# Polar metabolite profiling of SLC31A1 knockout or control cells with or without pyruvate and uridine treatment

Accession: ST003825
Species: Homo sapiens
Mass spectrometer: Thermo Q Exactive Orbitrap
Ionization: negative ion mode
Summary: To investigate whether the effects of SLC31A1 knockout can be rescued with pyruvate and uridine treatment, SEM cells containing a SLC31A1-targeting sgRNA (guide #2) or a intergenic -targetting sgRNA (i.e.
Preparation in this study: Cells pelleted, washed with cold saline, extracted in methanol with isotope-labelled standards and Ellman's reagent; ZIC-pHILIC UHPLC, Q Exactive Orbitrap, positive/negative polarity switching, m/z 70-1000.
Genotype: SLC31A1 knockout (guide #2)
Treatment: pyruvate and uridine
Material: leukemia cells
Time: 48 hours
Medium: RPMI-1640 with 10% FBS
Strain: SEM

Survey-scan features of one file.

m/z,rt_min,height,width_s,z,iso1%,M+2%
88.004,0.24,3.0e5,20,-,-,-
129.019,0.27,5.6e5,11,-,-,-
129.019,0.43,6.0e5,37,-,-,-
128.035,0.53,6.6e5,14,-,-,-
116.929,0.69,4.9e5,78,-,-,-
194.906,0.69,3.2e5,79,-,-,-
128.035,0.84,7.1e5,16,-,-,-
272.883,0.84,8.6e4,70,-,-,-
80.965,1.19,6.0e5,36,-,-,-
865.510,1.45,1.2e5,6,1,66,-
867.524,1.45,1.1e5,6,1,44,-
819.524,1.45,9.6e4,6,-,-,-
821.538,1.45,7.2e4,6,1,40,-
747.522,1.48,3.6e5,9,-,-,-
838.568,1.48,2.6e5,9,1,46,-
484.306,1.48,2.5e5,8,1,25,-
812.550,1.48,1.8e5,8,1,37,-
775.555,1.48,1.2e5,9,1,74,-
913.586,1.48,8.4e4,6,-,-,-
332.174,1.48,8.3e4,6,-,-,-
654.305,1.50,7.2e5,7,1,31,4
339.201,1.50,2.3e5,9,-,-,-
626.274,1.50,1.3e5,12,1,26,-
534.303,1.50,8.2e4,7,-,-,-
788.552,1.50,1.2e6,9,1,50,13
883.541,1.50,7.3e5,9,1,52,-
834.534,1.50,3.6e5,9,1,58,-
836.552,1.50,3.5e5,9,1,56,-
810.535,1.50,2.6e5,9,1,53,-
786.536,1.50,2.6e5,9,1,47,-
760.520,1.50,2.5e5,9,1,51,-
863.572,1.50,1.6e5,6,-,-,-
98.398,1.50,1.4e5,6,-,-,-
911.571,1.50,1.2e5,6,1,55,-
393.770,1.50,1.1e5,9,2,46,-
909.555,1.50,1.1e5,6,-,-,-
265.148,1.50,1.1e5,8,-,-,-
774.544,1.50,8.7e4,8,-,-,-
325.185,1.52,1.2e6,9,1,21,-
311.169,1.52,1.1e6,9,1,20,3
